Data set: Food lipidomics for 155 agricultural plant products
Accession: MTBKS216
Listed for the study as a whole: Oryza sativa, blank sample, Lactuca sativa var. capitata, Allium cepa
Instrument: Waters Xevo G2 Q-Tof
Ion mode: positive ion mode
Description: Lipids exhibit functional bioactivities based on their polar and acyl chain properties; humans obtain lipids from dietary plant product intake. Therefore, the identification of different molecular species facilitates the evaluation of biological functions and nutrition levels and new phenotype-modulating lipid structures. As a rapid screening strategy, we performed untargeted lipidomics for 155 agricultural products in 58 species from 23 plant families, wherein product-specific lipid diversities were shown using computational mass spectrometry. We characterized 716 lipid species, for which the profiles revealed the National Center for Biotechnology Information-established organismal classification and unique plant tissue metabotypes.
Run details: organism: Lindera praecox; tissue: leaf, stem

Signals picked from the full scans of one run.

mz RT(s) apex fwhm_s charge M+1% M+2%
633.5815 422 5.0e2 5 - - -
761.5715 422 3.4e2 4 - - -
861.6916 422 1.1e3 6 - - -
1011.8568 422 5.8e2 5 - - -
997.7907 422 4.0e2 4 - - -
1052.8429 422 3.7e2 10 - - -
632.5581 423 1.8e3 5 1 47 -
837.6760 423 4.5e2 4 - - -
151.1253 423 3.7e2 15 - - -
689.4881 423 3.4e2 12 - - -
758.5604 423 6.5e2 6 - - -
392.2914 423 6.3e2 6 - - -
206.2012 423 4.9e2 6 - - -
807.6631 423 4.7e2 4 - - -
553.4546 423 4.2e2 3 - - -
675.6170 423 3.8e2 3 - - -
996.7833 423 3.7e2 7 - - -
203.1790 423 3.2e2 2 - - -
568.4202 423 2.9e2 4 - - -
575.5363 423 1.4e3 3 - - -
724.6611 423 6.5e2 1 - - -
942.6482 423 6.2e2 4 - - -
996.8084 423 6.2e2 6 - - -
838.6875 423 5.8e2 7 - - -
674.6185 423 5.3e2 2 - - -
764.7011 423 4.0e2 3 - - -
712.6671 423 3.7e2 2 - - -
839.7060 423 3.1e2 2 - - -
1466.9866 424 1.6e3 4 - - -
188.9562 424 9.0e2 3 - - -
727.6302 424 6.2e2 2 - - -
149.1348 424 5.7e2 6 - - -
676.6109 424 5.4e2 4 - - -
965.8144 424 4.1e2 2 - - -
675.6050 424 4.0e2 2 - - -
746.5870 424 3.9e2 1 - - -
806.6609 424 3.5e2 3 - - -
865.6986 424 1.4e3 2 1 54 -
1010.8285 424 1.3e3 2 - - -
714.5135 424 6.6e2 5 - - -
982.8310 424 6.3e2 2 - - -
894.5258 424 4.6e2 3 - - -
771.6921 424 4.3e2 1 - - -
751.6242 424 3.9e2 2 - - -
149.1334 424 3.0e2 4 - - -
941.6415 424 9.2e2 2 - - -
893.5392 424 7.8e2 2 - - -
837.7024 424 7.4e2 1 - - -
1052.8614 424 6.1e2 3 - - -
688.6288 424 5.6e2 4 - - -
724.7136 424 5.0e2 2 - - -
1011.8012 424 4.6e2 2 - - -
791.6965 424 4.6e2 3 - - -
895.5419 424 3.7e2 2 - - -
1061.8631 424 3.7e2 3 - - -
301.2185 424 3.1e2 5 - - -
391.2845 425 1.5e3 8 - - -
980.8079 425 1.2e3 2 - - -
595.4746 425 1.8e3 1 - - -
484.5487 425 6.7e2 2 - - -
576.5455 425 6.2e2 3 - - -
756.5538 425 5.9e2 2 - - -
942.6695 425 5.7e2 2 - - -
792.6975 425 4.2e2 2 - - -
998.7998 425 4.1e2 2 - - -
905.7437 425 3.7e2 5 - - -
965.7951 425 3.6e2 5 - - -
1088.8531 425 3.3e2 1 - - -
795.7822 425 7.8e2 2 - - -
121.1036 425 5.8e2 8 - - -
543.4909 425 5.4e2 2 - - -
807.7216 425 4.3e2 1 - - -
867.7263 425 3.7e2 2 - - -
892.5332 425 3.0e2 3 - - -
667.5983 425 2.9e2 2 - - -
750.6225 425 1.5e3 3 - - -
111.0942 425 4.7e2 3 - - -
1165.7451 425 3.4e2 4 - - -
207.1637 425 3.1e2 2 - - -
943.7409 425 3.0e2 2 - - -
690.5029 426 1.8e3 16 - - -
537.4317 426 9.3e2 3 - - -
795.6140 426 5.9e2 2 - - -
756.5441 426 5.9e2 1 - - -
659.6064 426 4.8e2 2 - - -
818.7449 426 4.5e2 2 - - -
1464.9625 426 3.6e2 2 - - -
149.1382 426 3.0e2 4 - - -
553.4439 426 2.9e2 3 - - -
738.7471 426 1.4e3 2 - - -
873.5745 426 1.1e3 10 - - -
816.7414 426 8.1e2 4 - - -
806.7226 426 5.7e2 3 - - -
719.7295 426 5.7e2 3 - - -
609.6055 426 4.3e2 3 - - -
1021.8100 426 3.0e2 2 - - -
738.6445 426 2.9e2 2 - - -
149.0246 426 1.1e3 4 - - -
945.7676 426 9.5e2 2 - - -
709.7009 426 9.2e2 5 - - -
688.4873 426 6.2e2 2 - - -
129.1030 426 5.1e2 5 - - -
757.5597 426 3.9e2 2 - - -
781.6155 426 3.8e2 1 - - -
691.6955 426 3.6e2 2 - - -
629.5297 426 3.2e2 2 - - -
629.5563 426 3.1e2 2 - - -
698.5835 426 1.6e3 5 - - -
147.9338 426 8.0e2 6 - - -
170.1292 426 7.1e2 2 - - -
149.0286 426 6.3e2 2 - - -
1060.8714 426 5.6e2 4 - - -
769.6740 426 4.6e2 1 - - -
658.6100 427 9.6e2 2 - - -
806.7372 427 6.2e2 5 - - -
607.6026 427 4.8e2 3 - - -
427.3786 427 4.0e2 7 - - -
1089.8615 427 3.6e2 3 - - -
814.6627 427 1.2e3 2 - - -
946.7770 427 7.1e2 1 - - -
1010.8579 427 4.8e2 4 - - -
893.5533 427 3.5e2 3 - - -
699.5859 427 9.6e2 3 - - -
716.6645 427 7.8e2 3 - - -
714.4924 427 6.9e2 2 - - -
982.8418 427 6.8e2 3 - - -
888.7625 427 5.8e2 2 1 72 -
671.5902 427 4.8e2 6 - - -
574.5519 427 4.8e2 2 - - -
167.0390 427 4.8e2 3 - - -
710.7138 427 4.8e2 2 - - -
716.5141 427 4.7e2 2 - - -
129.1091 427 4.3e2 3 - - -
745.5906 428 9.3e2 9 - - -
859.5324 428 8.2e2 7 1 39 -
842.7427 428 6.0e2 2 - - -
751.6360 428 5.7e2 4 - - -
273.2598 428 4.7e2 5 - - -
624.6211 428 3.5e2 6 - - -
171.1549 428 7.6e2 4 - - -
769.6598 429 1.5e3 4 1 37 -
713.6388 429 1.3e3 6 - - -
830.7065 429 7.6e2 4 - - -
746.5952 429 7.1e2 9 - - -
1468.0067 429 5.3e2 6 - - -
934.8034 429 4.6e2 8 - - -
848.7440 429 4.3e2 8 - - -
753.6760 429 4.1e2 9 - - -
913.6505 429 3.7e2 6 - - -
689.5013 429 3.2e2 9 - - -
891.5743 430 1.1e3 7 - - -
891.8572 430 8.2e2 7 - - -
917.7396 430 6.9e2 6 - - -
1036.8334 430 6.7e2 5 - - -
992.7974 430 5.8e2 5 - - -
965.7523 430 4.6e2 9 - - -
739.7316 430 3.5e2 6 - - -
715.5113 430 2.8e2 10 - - -
1020.8175 431 1.7e3 6 - - -
981.5934 431 1.1e3 6 - - -
964.7616 431 1.1e3 6 - - -
979.5889 431 1.0e3 5 - - -
170.1296 431 8.7e2 9 - - -
935.7639 431 8.1e2 7 - - -
948.7772 431 8.0e2 6 - - -
966.8117 431 7.2e2 7 - - -
983.7998 431 5.8e2 7 - - -
322.2675 431 4.5e2 8 - - -
943.7298 433 1.5e3 6 1 24 -
978.7671 433 7.5e2 6 1 61 -
689.4856 433 7.4e2 5 - - -
974.7955 433 6.8e2 6 - - -
1469.0226 433 6.7e2 6 - - -
873.5893 433 6.6e2 7 - - -
1467.0190 433 5.9e2 7 - - -
171.1495 433 5.9e2 10 - - -
945.7561 433 5.6e2 11 - - -
714.6428 433 4.3e2 9 - - -
577.5747 434 1.0e3 3 - - -
1009.8267 434 4.3e2 8 - - -
780.5576 434 3.0e2 4 - - -
595.4812 435 1.7e3 12 1 25 -
853.7285 435 1.3e3 8 - - -
714.4994 435 5.9e2 8 - - -
313.2792 435 3.4e2 4 - - -
982.8097 435 1.2e3 12 - - -
945.7429 435 1.2e3 3 - - -
937.7872 435 1.0e3 5 - - -
921.7861 435 3.0e2 5 - - -
888.7541 435 2.8e2 6 - - -
853.6824 436 9.3e2 6 - - -
585.5081 436 4.6e2 4 - - -
881.7349 436 4.2e2 4 - - -
1036.8671 436 5.8e2 5 - - -
703.6267 437 5.2e2 4 - - -
906.7472 437 5.0e2 3 - - -
967.8133 437 4.8e2 7 - - -
1470.0127 437 4.8e2 10 - - -
730.6868 437 4.2e2 8 - - -
1008.8512 437 3.7e2 3 - - -
691.4965 437 3.6e2 3 - - -
882.7245 437 3.2e2 3 - - -
873.5677 437 1.0e3 4 - - -
881.7469 437 1.0e3 2 - - -
654.4056 437 8.7e2 4 - - -
851.7141 437 5.0e2 3 - - -
392.2801 437 4.7e2 1 - - -
937.7736 437 4.6e2 5 - - -
1023.8383 437 4.1e2 6 - - -
183.1505 437 3.8e2 11 - - -
629.5506 437 3.6e2 4 - - -
749.7036 437 3.4e2 2 - - -
1080.8984 437 3.4e2 4 - - -
205.1947 437 1.3e3 8 - - -
966.8261 437 1.1e3 4 - - -
758.5714 437 5.2e2 4 - - -
851.6692 437 4.6e2 2 - - -
483.4912 437 9.7e2 4 - - -
171.1467 437 5.5e2 4 - - -
842.7417 437 3.0e2 2 - - -
279.1636 437 2.9e2 7 - - -
712.4873 438 5.5e2 3 - - -
756.5591 438 5.4e2 11 - - -
585.5283 438 5.2e2 2 - - -
111.0907 438 5.0e2 1 - - -
806.7331 438 3.7e2 2 - - -
663.6327 438 7.4e2 3 1 32 -
747.6101 438 7.1e2 2 - - -
842.6985 438 6.3e2 2 - - -
1156.9386 438 6.2e2 1 - - -
190.9611 438 6.0e2 4 - - -
749.7372 438 5.9e2 2 - - -
880.7120 438 5.5e2 2 - - -
1039.8865 438 5.2e2 2 - - -
1062.8419 438 4.9e2 3 - - -
338.3441 438 3.7e2 6 - - -
994.8075 438 3.5e2 10 - - -
943.7473 438 3.4e2 3 - - -
713.6544 438 3.4e2 3 - - -
651.4084 438 1.8e3 3 - - -
750.7446 438 5.4e2 2 - - -
484.4834 438 5.0e2 2 - - -
752.6874 438 4.4e2 3 - - -
610.6143 438 4.3e2 7 - - -
593.5726 438 3.4e2 2 - - -
699.6315 438 8.6e2 1 - - -
770.7251 438 5.9e2 1 - - -
855.7479 438 4.8e2 2 - - -
893.5435 438 4.5e2 1 - - -
683.6308 438 4.2e2 4 - - -
954.7825 438 3.2e2 2 - - -
563.5318 438 2.9e2 3 - - -
221.1918 439 9.3e2 5 - - -
747.5953 439 7.5e2 4 - - -
890.0380 439 5.2e2 1 - - -
167.0385 439 5.0e2 6 - - -
982.2708 439 4.1e2 2 - - -
963.8056 439 3.2e2 4 - - -
695.4665 439 3.1e2 2 - - -
724.6704 439 1.2e3 3 - - -
427.3750 439 5.3e2 8 - - -
464.5162 439 5.0e2 7 - - -
980.2833 439 4.9e2 3 - - -
1470.0465 439 4.4e2 2 - - -
938.7687 439 3.6e2 2 - - -
1037.8727 439 2.9e2 4 - - -
908.7483 439 1.0e3 5 1 34 -
149.9351 439 7.8e2 11 - - -
688.6509 439 5.6e2 5 - - -
1003.8503 439 4.8e2 4 - - -
1021.8498 439 4.3e2 9 - - -
128.1084 439 3.8e2 28 - - -
841.7411 439 3.6e2 5 - - -
409.3786 440 1.3e3 5 - - -
691.5196 440 4.1e2 3 - - -
171.1497 440 3.7e2 16 - - -
301.2173 440 3.0e2 14 - - -
907.7461 440 1.1e3 13 - - -
705.6409 440 8.8e2 4 - - -
645.5785 440 6.5e2 5 - - -
466.5207 440 5.0e2 4 - - -
681.6879 440 3.7e2 5 - - -
392.2838 440 3.6e2 4 - - -
983.7842 440 3.1e2 3 - - -
895.7306 440 3.0e2 4 - - -
748.5924 441 5.0e2 5 - - -
599.5327 441 4.7e2 4 - - -
482.5249 441 4.1e2 3 - - -
585.5264 442 6.4e2 9 - - -
599.5436 442 6.3e2 7 - - -
507.5419 442 3.0e2 5 - - -
767.7529 442 2.9e2 11 - - -
1038.8697 443 1.2e3 5 1 45 -
1024.8254 443 6.4e2 13 - - -
714.4939 443 6.0e2 9 - - -
672.6268 444 1.2e3 8 - - -
638.6489 444 6.1e2 13 - - -
716.5255 444 5.4e2 14 - - -
444.3756 444 5.4e2 11 - - -
712.4947 444 3.9e2 17 - - -
752.6709 444 3.2e2 7 - - -
690.4987 446 1.0e3 12 1 48 -
1024.8496 446 9.2e2 14 - - -
894.5327 446 8.4e2 11 - - -
688.4893 446 8.4e2 21 - - -
170.1310 446 8.2e2 51 - - -
964.7772 446 7.7e2 12 - - -
575.4937 446 3.5e2 14 - - -
445.3750 446 3.2e2 8 - - -
1012.8421 446 3.1e2 16 - - -
1022.8289 448 1.8e3 13 - - -
750.7003 448 1.6e3 11 - - -
767.7173 448 1.5e3 9 - - -
893.5475 448 8.6e2 9 - - -
945.7594 448 7.1e2 10 - - -
865.7152 448 7.1e2 11 - - -
188.9538 448 6.9e2 11 - - -
980.7848 448 5.0e2 11 - - -
947.7655 448 4.0e2 38 - - -
1059.8544 448 3.5e2 15 - - -
874.6000 450 1.1e3 8 - - -
891.7319 450 1.1e3 9 - - -
740.6700 450 4.6e2 9 - - -
552.4254 450 3.9e2 10 - - -
994.8533 451 1.5e3 11 - - -
543.4860 451 8.6e2 7 - - -
996.8620 451 6.3e2 10 - - -
125.1094 451 3.8e2 18 - - -
1052.8892 451 3.6e2 6 - - -
123.1181 451 3.2e2 7 - - -
829.7055 453 1.4e3 5 1 54 -
916.7931 453 1.4e3 4 1 39 -
190.9592 453 1.2e3 18 - - -
834.7570 453 1.1e3 8 - - -
1011.8603 453 1.0e3 10 - - -
595.4879 453 8.3e2 11 - - -
635.6408 453 8.1e2 6 - - -
922.7689 453 7.6e2 11 1 47 -
637.6533 453 6.4e2 15 - - -
1051.8989 453 6.2e2 16 - - -
611.5546 453 5.9e2 6 - - -
1036.8703 453 4.8e2 11 - - -
758.5719 453 4.7e2 8 - - -
692.5216 453 3.8e2 12 - - -
554.4383 454 1.7e3 15 - - -
746.5824 454 1.4e3 9 - - -
974.8066 454 9.5e2 8 - - -
858.7536 454 9.2e2 4 - - -
427.3803 454 5.7e2 13 - - -
763.6228 454 4.6e2 4 - - -
847.7724 454 4.4e2 6 - - -
1038.8584 454 3.5e2 4 - - -
1051.8707 454 3.3e2 10 - - -
875.8004 454 3.0e2 18 - - -
631.5894 455 1.4e3 7 - - -
1181.7990 455 1.1e3 5 - - -
652.6606 455 1.0e3 10 1 51 -
995.8687 455 8.9e2 8 - - -
391.3359 455 8.3e2 10 - - -
834.7749 455 5.7e2 16 1 79 -
959.8160 455 5.4e2 10 - - -
967.7704 455 3.7e2 13 - - -
269.2202 455 3.6e2 9 - - -
147.9316 455 1.1e3 30 - - -
635.6309 455 9.9e2 5 - - -
1179.7917 455 9.0e2 6 - - -
621.6199 455 6.0e2 12 - - -
1023.8404 455 3.6e2 6 - - -
973.8046 456 1.2e3 8 - - -
149.9313 456 1.0e3 11 - - -
457.3898 456 5.3e2 5 - - -
335.2730 456 4.2e2 6 - - -
643.4329 456 4.0e2 9 - - -
782.5592 456 3.8e2 4 - - -
671.6098 456 3.7e2 4 - - -
716.5308 456 3.0e2 17 - - -
279.1607 456 3.0e2 14 - - -
267.2104 456 3.0e2 7 - - -
1181.7831 456 1.3e3 7 - - -
1049.8764 456 1.3e3 4 1 81 -
797.6961 456 1.1e3 5 - - -
946.7773 456 7.9e2 6 - - -
190.9568 456 7.1e2 9 - - -
638.6553 456 5.6e2 4 - - -
756.5579 456 5.4e2 16 - - -
1064.8941 456 4.4e2 3 - - -
1023.8747 456 3.2e2 19 - - -
764.6349 457 1.9e3 14 - - -
965.8192 457 1.7e3 12 1 75 -
177.1648 457 1.3e3 13 - - -
797.7099 457 1.3e3 8 1 63 -
445.3806 457 1.3e3 13 - - -
1049.8653 457 9.9e2 15 1 104 -
188.9583 457 8.2e2 16 - - -
686.6413 457 6.5e2 5 - - -
714.5166 457 6.3e2 16 - - -
413.3181 457 5.6e2 6 - - -
755.6952 457 5.4e2 9 - - -
1038.8974 457 5.2e2 23 - - -
217.1976 457 5.0e2 12 - - -
